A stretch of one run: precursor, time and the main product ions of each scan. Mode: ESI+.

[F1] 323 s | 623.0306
mz,intensity
623.033,79
607.319,8
565.007,9
558.014,39
540.004,100
539.912,11
493.891,13
477.995,36
476.987,11
475.991,14
457.240,10
455.989,28
453.164,10
453.052,12
447.834,10
429.257,10
413.974,8
408.163,10
406.253,10
393.971,14
391.197,11
385.178,12
380.766,11
358.921,9
351.939,8
350.944,10
346.073,10
333.977,14
329.138,8
301.871,10
285.956,9
268.977,9
224.966,15
197.165,9
185.092,9
166.065,12

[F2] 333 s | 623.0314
mz,intensity
623.035,90
621.411,14
605.576,11
559.018,16
558.024,13
554.172,12
540.002,100
524.879,13
522.938,15
479.983,13
477.992,41
475.988,37
459.976,11
455.947,14
455.735,12
448.884,12
448.083,14
413.974,24
407.219,14
393.970,37
363.240,11
334.175,12
329.989,11
323.826,17
302.104,12
287.952,12
274.926,11
250.908,14
250.001,17
232.941,16
205.087,19
180.996,16
175.083,12
168.973,15
129.096,13
81.047,14

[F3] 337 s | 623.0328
mz,intensity
623.026,95
558.006,44
542.019,15
541.004,32
540.004,100
538.512,15
524.226,17
490.500,18
478.982,29
478.724,14
477.987,83
475.990,31
452.910,14
439.260,16
427.324,14
415.871,15
413.151,18
394.922,17
393.963,23
362.944,14
355.209,15
352.034,14
333.156,15
332.991,16
331.987,14
305.964,19
299.943,18
292.925,20
291.933,28
287.955,28
277.147,14
194.130,19
127.988,20
101.095,19
89.069,23
74.060,22

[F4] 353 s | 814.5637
mz,intensity
812.540,19
756.200,7
737.163,6
719.655,8
694.410,8
677.815,7
672.344,7
632.566,22
631.562,26
630.615,8
630.552,10
629.550,44
628.539,14
627.523,13
615.682,7
605.552,20
597.816,8
517.319,8
455.245,7
451.305,7
392.210,7
342.307,7
341.307,16
274.093,10
264.270,13
247.237,7
209.003,8
208.000,100
204.088,10
187.146,7
184.112,10
184.073,63
182.007,7
163.150,6
147.116,9
120.965,18

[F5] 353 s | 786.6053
mz,intensity
606.554,13
605.547,100
604.540,10
603.534,26
601.533,3
341.305,9
339.287,5
265.256,5
242.145,3
184.075,27
109.097,4
95.084,5

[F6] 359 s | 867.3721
mz,intensity
864.763,3
859.505,3
815.950,4
791.983,3
742.402,3
653.260,3
605.547,20
603.534,5
456.171,5
455.165,6
454.170,21
453.168,100
450.735,3
437.188,4
432.931,3
363.137,3
268.123,3
130.067,3

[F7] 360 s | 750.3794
mz,intensity
748.365,6
718.375,8
711.016,6
708.008,6
689.979,6
671.696,6
671.413,7
648.819,6
614.816,8
612.539,6
607.556,11
606.553,22
605.550,15
539.240,6
512.770,7
439.205,8
438.193,30
437.193,100
410.292,6
400.745,6
361.273,23
342.697,6
336.228,7
335.219,7
297.118,6
295.120,7
293.118,8
265.100,7
219.117,6
217.198,6
184.072,7
175.148,7
172.079,6
165.169,8
155.080,6
86.095,6

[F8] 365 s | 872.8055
mz,intensity
872.802,67
848.956,18
847.945,12
834.444,16
834.119,20
833.781,35
833.449,20
801.426,15
794.435,10
793.435,42
791.093,11
790.767,25
790.423,27
790.096,31
789.760,32
774.417,20
771.769,10
771.426,14
771.085,15
738.907,15
722.399,24
575.336,20
534.783,18
463.251,17
462.246,46
455.169,39
454.167,51
453.164,32
437.191,16
344.200,18
343.193,100
306.149,22
215.138,32
189.070,22
187.143,15
84.045,13

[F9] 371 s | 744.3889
mz,intensity
744.383,13
731.970,7
725.892,7
714.368,7
712.396,7
685.902,7
685.086,10
616.743,7
607.539,8
606.545,20
605.547,100
603.539,19
560.316,13
528.320,9
519.282,10
518.291,7
491.768,10
438.202,9
419.225,7
418.229,8
415.214,7
354.133,11
349.194,9
348.189,20
332.147,10
327.234,7
277.158,26
251.163,8
249.158,31
243.134,13
242.152,22
186.170,11
184.074,15
161.092,11
152.007,8
136.075,31

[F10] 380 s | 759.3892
mz,intensity
754.620,7
737.617,5
727.876,8
709.353,8
705.857,9
701.099,7
696.610,7
690.600,7
633.877,8
619.580,5
619.306,5
578.519,10
577.517,30
571.991,6
521.520,10
474.196,6
420.328,7
414.172,11
387.221,6
343.193,24
339.288,8
283.129,12
274.091,6
270.185,6
242.149,7
235.138,6
226.113,7
215.140,32
187.145,40
185.085,5
184.072,100
170.056,6
165.064,6
136.078,19
120.094,5
120.067,6

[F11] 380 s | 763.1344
mz,intensity
761.610,9
760.580,38
760.456,5
755.884,5
752.654,7
738.111,5
675.898,6
610.340,6
603.266,6
580.527,6
579.521,12
578.544,9
578.519,8
577.516,30
520.523,6
500.280,5
400.106,6
395.184,5
356.082,6
344.196,7
343.195,16
339.286,6
313.271,8
242.148,5
216.141,7
215.140,33
187.146,41
186.069,5
185.076,6
184.074,100
173.088,6
156.084,6
137.045,6
104.054,6
101.074,9
87.106,5

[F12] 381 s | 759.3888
mz,intensity
759.379,16
749.628,6
733.887,5
715.729,6
705.850,11
702.100,6
701.095,6
697.572,6
682.411,6
633.304,6
619.596,7
617.576,12
608.952,6
587.634,6
578.522,13
577.516,17
575.494,10
517.781,6
497.774,6
451.216,13
343.389,6
343.195,32
339.290,14
274.095,8
256.084,8
215.139,19
204.087,20
203.098,6
187.143,48
185.076,17
184.073,100
143.113,6
104.057,8

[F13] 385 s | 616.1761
mz,intensity
616.173,100
614.181,6
601.158,2
558.164,11
557.162,27
556.175,2
555.161,3
539.687,2
521.839,3
519.202,2
498.904,2
498.202,3
498.139,3
481.069,3
475.821,2
463.226,2
450.240,2
419.890,2
401.258,2
394.169,3
378.119,2
377.208,2
349.926,2
321.026,3
298.110,4
288.930,2
264.277,3
257.155,3
244.951,2
193.045,2
156.090,2
154.985,2
143.127,2
136.075,2
104.114,3
84.043,3

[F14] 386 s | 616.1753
mz,intensity
616.175,100
614.186,14
591.328,3
559.179,5
558.161,19
557.165,79
555.157,7
544.158,3
543.148,3
499.144,4
498.152,2
490.238,3
435.245,3
395.151,2
379.905,3
378.830,3
353.097,2
212.897,3
113.002,3

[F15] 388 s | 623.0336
mz,intensity
623.031,100
620.771,9
558.034,9
558.003,10
541.005,14
540.001,64
539.031,14
536.724,10
519.194,9
486.943,9
484.244,9
478.984,10
477.982,13
476.007,8
473.160,15
457.208,9
456.002,8
451.736,14
437.221,15
433.987,8
415.982,21
414.964,10
404.817,11
394.290,10
393.975,13
337.096,11
331.957,10
323.158,10
308.936,8
291.950,10
208.965,8
201.116,14
184.078,13
145.095,10
144.985,11
144.926,12

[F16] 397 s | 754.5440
mz,intensity
754.541,100
684.883,5
639.884,4
613.552,6
611.531,5
498.240,5
496.355,4
495.354,9
467.357,4
392.295,9
383.273,10
382.269,30
363.287,5
362.279,8
361.271,26
339.293,10
337.282,10
313.270,5
287.256,4
282.291,5
270.229,5
269.265,4
269.227,6
268.225,9
249.146,4
184.074,18
177.100,5
173.129,5
171.120,4
159.114,4
147.118,9
146.978,7
135.086,5
129.051,4
125.001,5
120.068,4

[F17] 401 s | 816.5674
mz,intensity
814.563,5
813.564,8
678.439,6
633.582,6
632.567,14
631.562,27
630.552,20
629.546,26
628.532,7
627.528,14
606.545,5
605.547,6
593.881,8
586.599,9
560.810,7
529.190,5
367.146,7
341.301,6
340.313,6
300.152,6
275.209,6
275.094,6
274.096,6
269.131,6
266.124,6
263.237,6
207.999,20
204.084,7
193.195,5
191.188,6
186.080,7
185.076,14
184.073,100
172.052,6
120.083,8
97.106,6

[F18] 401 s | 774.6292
mz,intensity
772.626,7
742.565,5
731.482,7
697.293,5
684.427,4
633.556,7
632.578,4
631.550,5
612.341,4
605.543,10
591.538,24
590.566,4
588.979,4
526.179,4
502.726,6
470.749,5
385.273,10
339.291,10
338.278,10
330.177,4
300.125,5
290.908,4
270.056,4
264.269,6
261.035,8
252.262,4
235.208,5
185.071,5
184.103,6
184.072,100
167.979,5
120.965,5
119.086,5
109.098,4
86.122,6
86.102,7

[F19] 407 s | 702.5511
mz,intensity
600.903,4
592.156,3
563.559,4
421.291,4
412.788,4
385.224,4
364.262,4
340.292,4
339.289,16
338.278,6
337.270,11
274.084,3
266.283,4
266.254,3
186.073,3
185.076,5
184.073,100
165.121,4
139.113,3
111.077,4
94.072,5

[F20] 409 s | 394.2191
mz,intensity
379.310,5
378.980,6
376.261,7
320.146,9
319.141,24
314.859,7
284.820,7
228.978,6
223.091,5
208.880,7
205.154,6
191.054,20
190.049,100
185.045,7
172.949,12
172.040,49
153.024,6
144.043,15
118.923,7
105.074,9
97.077,6

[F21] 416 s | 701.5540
mz,intensity
676.159,3
633.349,3
619.690,4
478.315,6
477.209,5
452.841,3
438.213,4
364.255,4
339.288,17
338.276,8
337.268,15
285.308,3
184.073,100
165.085,4
149.140,3
123.084,5
111.112,3

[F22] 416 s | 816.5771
mz,intensity
812.619,4
633.569,3
632.562,4
631.649,3
631.566,17
630.555,16
629.555,15
627.534,6
612.992,3
605.563,6
366.142,4
341.306,4
340.290,4
275.095,3
274.093,6
264.273,3
209.003,4
207.997,24
197.044,3
185.076,5
184.073,100
163.147,5

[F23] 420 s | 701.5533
mz,intensity
701.562,4
603.528,3
584.202,3
507.216,3
405.415,3
364.262,7
340.299,3
339.290,22
338.272,5
337.271,17
313.920,4
184.072,100
143.011,4
135.115,4
107.085,5

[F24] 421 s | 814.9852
mz,intensity
812.609,12
812.543,22
811.643,7
671.626,5
658.228,4
657.239,4
633.581,4
632.560,13
631.576,22
630.616,7
630.548,12
629.547,21
628.610,7
628.538,8
627.532,26
606.546,4
551.401,3
530.285,3
367.149,4
366.137,15
341.299,3
340.290,6
339.282,6
338.275,4
337.277,3
292.112,4
275.094,5
274.090,12
223.092,3
208.996,4
207.996,25
204.084,5
185.076,6
184.073,100
173.063,5
168.082,3

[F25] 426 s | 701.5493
mz,intensity
339.286,14
338.273,7
337.274,13
279.268,6
185.073,5
184.073,100
121.100,5

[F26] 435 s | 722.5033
mz,intensity
720.600,7
706.501,12
623.498,7
585.517,7
460.012,7
459.246,9
441.138,7
440.983,7
419.273,7
400.015,7
363.289,17
361.278,12
337.268,9
335.258,10
291.229,44
247.207,20
224.165,9
203.142,7
191.188,9
191.102,7
185.132,7
185.078,19
184.074,100
176.096,7
175.105,7
169.098,7
160.038,7
146.979,7
137.095,9
134.123,8
133.087,39
121.063,7
109.105,7
95.085,8
86.098,8
81.071,9

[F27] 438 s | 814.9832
mz,intensity
812.599,19
812.540,28
811.682,6
811.580,6
792.657,5
741.063,3
671.640,6
633.589,8
632.582,5
631.629,4
631.560,18
630.609,7
630.551,15
629.547,18
628.595,5
628.532,15
627.528,21
614.006,4
607.013,5
605.555,7
548.275,4
472.130,4
366.137,14
343.169,3
340.292,3
339.286,5
293.102,6
292.105,14
275.095,5
274.089,16
208.031,4
208.002,31
204.119,4
185.079,7
184.072,100
168.065,12

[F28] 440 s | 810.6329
mz,intensity
808.580,3
749.495,4
671.621,4
669.620,3
629.549,4
628.530,4
627.528,10
605.546,4
474.372,5
339.288,7
337.274,13
207.998,21
184.074,100
95.085,3

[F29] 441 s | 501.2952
mz,intensity
495.230,4
462.264,10
461.263,100
443.251,14
381.302,4
341.302,13
195.002,3
120.965,4

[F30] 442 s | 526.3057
mz,intensity
524.373,13
488.765,5
466.237,12
465.231,13
361.754,5
342.306,7
341.302,23
258.108,5
199.115,4
187.102,3
185.075,7
184.074,100
167.979,10
125.002,7
117.091,3
105.111,8
104.131,4
104.108,16

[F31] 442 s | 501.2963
mz,intensity
492.064,4
462.271,6
461.260,100
443.257,11
364.963,4
361.274,6
341.302,16
302.148,3
300.074,3
291.228,3
268.308,3
249.064,4
211.136,3
195.006,5
123.120,3

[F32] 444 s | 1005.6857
mz,intensity
1003.472,5
984.492,5
959.712,6
943.515,4
844.795,5
842.271,7
784.981,7
758.570,5
729.001,7
682.628,7
665.424,8
664.609,6
605.564,11
570.284,6
548.354,6
546.422,7
527.338,5
525.373,26
524.369,100
508.387,8
487.278,8
458.192,5
402.197,5
388.100,5
385.254,5
366.138,7
272.160,5
228.178,7
215.141,9
204.084,7
184.073,9
104.102,10

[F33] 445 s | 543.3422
mz,intensity
524.514,6
524.385,4
514.312,8
513.805,3
510.707,3
500.216,3
497.000,3
487.358,3
487.276,100
454.177,4
450.788,3
447.937,4
413.270,5
403.236,4
397.306,4
356.091,7
342.303,3
327.153,3
326.957,5
311.219,4
291.289,5
291.228,7
289.213,3
283.290,4
283.175,4
264.273,3
259.128,4
209.112,4
187.109,3
184.069,5
179.034,6
177.107,8
165.088,9
146.981,11
104.106,40
89.062,5

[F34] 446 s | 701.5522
mz,intensity
559.508,3
339.289,14
338.277,4
337.273,12
279.261,4
265.257,3
184.073,100
125.000,5

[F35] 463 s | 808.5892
mz,intensity
808.595,7
806.601,4
806.535,4
750.536,4
748.500,5
667.609,4
627.529,14
626.513,4
625.536,11
605.553,9
474.368,3
395.303,4
363.287,12
361.270,8
338.272,5
337.285,4
337.268,4
312.294,3
207.999,21
185.075,8
184.073,100
146.977,6
135.114,5
98.986,5
96.084,4

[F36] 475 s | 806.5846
mz,intensity
802.654,4
750.512,4
749.503,6
675.783,6
665.574,5
625.518,16
624.489,4
621.536,5
620.534,3
619.564,4
605.544,6
603.526,6
558.365,4
544.338,3
472.352,5
446.351,4
424.997,4
389.305,6
366.163,3
361.350,4
361.273,11
347.295,4
341.298,6
339.291,6
337.273,9
249.129,3
203.176,4
195.011,4
185.076,8
184.074,100
161.132,4
159.119,4
146.983,15
133.148,3
123.117,3
108.086,4

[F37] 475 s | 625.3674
mz,intensity
623.438,8
623.039,28
622.506,9
622.208,8
622.110,15
622.026,100
617.871,8
616.388,9
606.538,6
565.256,8
542.480,7
540.026,6
539.967,6
532.660,9
521.507,10
503.500,6
502.490,6
497.754,10
497.262,10
466.719,6
441.354,8
383.279,9
366.135,27
296.284,7
275.094,9
274.088,13
264.271,18
219.131,8
204.083,7
197.040,7
168.063,7
166.058,7
155.089,9
138.053,18
136.044,7
123.081,7

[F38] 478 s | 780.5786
mz,intensity
723.488,14
640.557,4
639.580,6
633.858,4
633.360,6
605.558,9
599.505,13
591.537,5
577.502,4
392.297,9
389.302,11
387.288,13
386.271,6
385.274,5
365.083,5
363.284,11
362.281,8
361.275,7
348.358,5
340.288,4
339.290,14
337.274,11
315.264,4
307.296,7
264.267,6
263.234,4
233.143,4
185.078,7
184.108,4
184.074,100
161.093,4
146.983,5
121.100,4
109.101,4
95.084,7
86.094,5

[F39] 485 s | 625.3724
mz,intensity
623.033,10
622.027,100
616.883,17
616.367,8
585.917,6
550.166,5
542.480,6
520.500,18
518.478,7
503.498,5
502.498,14
480.120,10
466.328,6
439.335,7
413.815,6
388.102,6
363.168,6
341.309,10
323.146,6
304.944,5
282.293,8
274.091,8
269.127,7
265.269,29
265.243,7
264.267,62
226.936,5
204.084,13
201.115,8
197.079,6
186.079,18
185.042,8
173.037,9
168.064,11
138.057,13
123.041,6

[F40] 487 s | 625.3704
mz,intensity
623.332,12
623.036,35
622.027,100
617.357,13
616.869,14
616.372,32
542.493,9
520.505,22
504.517,8
502.493,8
497.256,8
497.184,7
490.494,9
483.369,7
463.393,7
437.355,7
409.111,7
389.119,10
388.119,12
379.029,9
366.145,16
292.099,8
283.282,8
282.273,9
274.109,12
265.275,24
264.265,84
259.187,8
258.073,7
203.177,7
180.077,7
173.135,8
168.061,7
163.149,23
145.049,9
83.087,7

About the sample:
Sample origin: Homo sapiens
Instrument: maXis
Material: sputum
Method: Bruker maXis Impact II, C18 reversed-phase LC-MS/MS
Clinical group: cystic fibrosis
Extract: ethyl acetate and methanol
Study: Longitudinal CF Sputum Samples
Tags: Cystic Fibrosis
